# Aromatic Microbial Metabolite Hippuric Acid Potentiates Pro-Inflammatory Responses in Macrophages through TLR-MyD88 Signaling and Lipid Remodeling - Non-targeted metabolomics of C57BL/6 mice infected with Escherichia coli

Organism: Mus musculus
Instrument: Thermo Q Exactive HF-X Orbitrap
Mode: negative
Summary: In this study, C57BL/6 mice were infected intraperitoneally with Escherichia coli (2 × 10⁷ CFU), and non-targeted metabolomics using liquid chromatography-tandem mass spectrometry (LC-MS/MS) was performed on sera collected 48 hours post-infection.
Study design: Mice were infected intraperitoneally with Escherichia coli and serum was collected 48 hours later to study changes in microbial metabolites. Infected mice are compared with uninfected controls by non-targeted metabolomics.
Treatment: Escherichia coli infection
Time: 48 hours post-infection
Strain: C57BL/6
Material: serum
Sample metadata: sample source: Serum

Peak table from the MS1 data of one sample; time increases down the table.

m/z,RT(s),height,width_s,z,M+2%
143.108,750,2.2e6,8,-,-
78.959,750,2.0e6,15,-,-
87.045,751,1.3e6,12,-,-
174.975,752,3.0e5,36,-,-
94.991,754,7.2e5,5,-,-
196.939,755,2.8e6,26,-,-
115.076,755,1.8e6,17,-,-
121.029,755,1.7e6,11,-,-
234.924,755,1.6e6,14,-,-
394.885,755,4.9e5,7,-,-
570.849,755,4.4e5,8,-,-
219.175,757,4.0e6,7,-,-
96.970,759,1.8e6,9,-,-
116.928,759,1.2e6,7,-,-
403.832,759,2.3e5,8,-,-
174.961,763,7.5e5,49,-,-
101.024,763,6.3e5,263,1,-
86.975,764,2.9e6,18,-,-
78.959,764,1.9e6,24,-,-
115.076,764,1.8e6,10,-,-
116.928,764,1.3e6,17,-,-
174.937,764,2.5e5,10,-,-
87.045,768,1.3e6,8,-,-
174.976,768,2.5e5,10,-,-
174.940,768,2.3e5,9,-,-
143.108,769,2.3e6,34,-,-
241.003,769,1.2e6,12,1,5
174.952,769,7.8e5,29,-,-
138.020,770,3.0e6,33,-,-
112.937,770,8.8e5,5,-,-
131.083,770,5.9e5,12,-,-
121.029,771,1.7e6,10,-,-
156.944,771,4.3e5,8,-,-
87.045,775,1.2e6,10,-,-
94.990,775,7.6e5,31,-,-
112.937,776,2.8e6,6,-,-
174.953,776,7.6e5,9,-,-
86.975,778,2.6e6,10,-,-
114.933,778,2.4e5,10,-,-
101.061,779,1.7e6,18,-,-
288.901,779,3.5e5,11,-,-
87.045,780,1.3e6,20,-,-
342.316,780,2.2e5,26,2,-
96.970,781,1.7e6,15,-,-
174.953,784,8.3e5,6,-,-
116.928,785,1.3e6,24,-,-
270.977,785,2.6e5,14,-,-
78.959,786,1.6e6,5,-,-
86.975,787,2.5e6,8,-,-
116.928,787,1.0e6,6,-,-
288.987,787,2.1e5,14,-,-
78.959,792,1.7e6,9,-,-
154.062,792,8.5e5,29,-,-
238.987,793,1.7e6,5,-,-
101.061,793,1.6e6,5,-,-
196.939,795,1.6e6,43,-,-
174.952,795,7.7e5,21,-,-
86.975,796,2.3e6,7,1,-
143.108,796,2.1e6,8,-,-
227.993,796,7.2e5,95,-,-
229.988,796,2.8e5,93,-,-
238.987,797,3.1e6,7,1,5
121.029,797,1.8e6,19,-,-
115.076,798,1.8e6,29,-,-
101.061,798,1.6e6,8,-,-
86.975,800,2.4e6,6,-,-
96.970,800,1.6e6,23,-,-
143.108,801,2.3e6,23,-,-
174.952,802,7.2e5,28,-,-
385.946,803,3.2e5,90,-,-
582.805,803,2.7e5,99,-,-
86.975,804,2.3e6,37,-,-
78.959,804,1.6e6,8,-,-
174.961,804,8.2e5,35,1,-
809.258,804,2.8e5,11,2,-
445.972,804,2.3e5,12,-,-
121.029,805,1.7e6,6,-,-
116.928,805,1.2e6,10,-,-
270.008,805,2.3e5,10,-,-
93.035,807,3.6e6,7,-,-
101.061,807,1.6e6,10,-,-
145.098,807,9.9e5,5,-,-
87.045,809,1.3e6,19,-,-
171.139,809,8.7e5,132,-,-
174.975,809,2.5e5,17,-,-
174.938,809,2.5e5,68,-,-
115.076,812,1.8e6,25,-,-
145.098,814,3.8e6,8,-,-
234.924,814,2.7e6,55,-,-
101.061,814,1.6e6,11,-,-
252.934,814,1.1e6,198,-,-
312.901,814,2.5e5,38,-,-
154.062,815,9.8e5,58,-,-
343.032,815,2.4e5,14,-,-
408.836,815,2.1e5,110,-,-
121.029,816,1.8e6,12,-,-
343.044,816,3.2e5,15,-,-
330.912,816,3.0e5,149,-,-
143.108,818,2.1e6,12,-,-
146.102,818,2.3e5,14,-,-
91.022,819,2.9e6,8,-,-
96.970,819,1.4e6,6,-,-
87.045,820,1.1e6,9,-,-
94.990,820,5.8e5,12,-,-
406.841,820,5.4e5,124,-,-
93.035,821,3.7e6,16,-,-
78.959,821,1.6e6,11,-,-
138.020,822,3.1e6,9,-,-
80.965,822,2.2e5,166,-,-
101.061,823,1.6e6,12,-,-
116.929,826,1.2e6,6,-,-
121.029,827,1.7e6,7,-,-
73.029,827,8.5e5,32,-,-
84.009,828,3.6e6,9,-,-
138.020,828,2.9e6,6,-,-
115.076,828,1.8e6,9,-,-
194.906,828,1.0e6,138,-,-
76.970,828,3.2e5,80,-,-
96.970,829,1.4e6,15,-,-
87.045,829,1.3e6,18,-,-
174.952,829,7.8e5,21,-,-
143.108,831,2.0e6,11,-,-
196.939,832,1.4e6,28,-,-
91.022,833,2.9e6,8,-,-
157.123,833,2.0e6,11,-,-
173.105,833,9.3e5,5,-,-
143.108,835,2.0e6,10,-,-
138.020,836,3.1e6,23,-,-
234.924,836,2.3e6,10,-,-
196.939,836,1.7e6,6,-,-
101.061,836,1.5e6,17,-,-
174.952,836,8.4e5,41,-,-
121.029,837,1.8e6,20,-,-
115.076,837,1.6e6,8,-,-
174.975,837,2.2e5,31,-,-
279.233,838,2.4e5,6,-,-
89.024,840,6.9e5,29,-,-
91.022,842,2.7e6,20,-,-
96.970,842,1.4e6,15,-,-
700.998,842,3.2e5,17,1,-
94.990,844,6.5e5,10,-,-
525.033,844,4.2e5,16,-,-
174.108,844,3.1e5,14,-,-
183.113,845,1.2e6,15,-,-
73.029,845,7.8e5,7,-,-
116.928,846,1.0e6,6,-,-
131.083,846,7.5e5,15,1,-
143.108,847,2.1e6,7,-,-
96.970,847,1.3e6,15,-,-
101.061,848,1.5e6,7,-,-
86.975,849,2.1e6,25,-,-
157.123,849,1.8e6,6,-,-
78.959,850,1.5e6,14,-,-
87.045,852,1.1e6,14,-,-
174.953,852,5.9e5,26,-,-
89.024,853,7.1e5,27,-,-
174.975,853,2.4e5,12,-,-
196.939,855,1.6e6,17,-,-
78.959,855,1.5e6,10,-,-
116.929,855,1.2e6,15,-,-
94.990,856,6.1e5,26,-,-
103.999,856,2.6e5,88,-,-
93.035,857,3.7e6,23,-,-
157.123,857,2.0e6,15,-,-
121.029,858,1.7e6,32,-,-
115.076,859,1.7e6,15,-,-
196.939,859,1.7e6,8,-,-
166.054,859,9.0e5,88,-,-
219.176,861,4.1e6,8,-,-
93.035,861,3.5e6,6,-,-
101.061,861,1.5e6,7,-,-
87.045,861,1.1e6,10,-,-
272.924,861,1.1e6,119,-,-
73.029,861,7.6e5,16,-,-
138.020,864,2.9e6,20,-,-
174.952,864,7.4e5,19,-,-
84.009,866,3.9e6,32,-,-
140.961,866,8.6e5,16,-,-
702.850,866,3.6e5,94,-,-
78.959,868,1.5e6,14,-,-
143.108,870,2.1e6,25,-,-
174.961,870,6.9e5,52,-,-
96.960,870,4.7e5,96,-,-
87.045,871,1.2e6,10,-,-
116.928,871,1.1e6,8,-,-
89.024,873,6.4e5,41,-,-
86.975,876,2.0e6,36,1,-
174.938,876,2.4e5,34,-,-
143.108,878,2.0e6,6,-,-
174.953,879,7.0e5,26,-,-
87.045,880,1.2e6,12,-,-
96.970,882,1.4e6,15,-,-
176.961,882,1.1e6,6,-,-
174.975,882,2.5e5,42,-,-
194.906,883,1.1e6,29,-,-
143.108,884,2.0e6,6,-,-
91.022,885,2.9e6,75,-,-
101.061,887,1.4e6,5,-,-
174.952,888,7.0e5,17,-,-
196.939,890,1.7e6,15,-,-
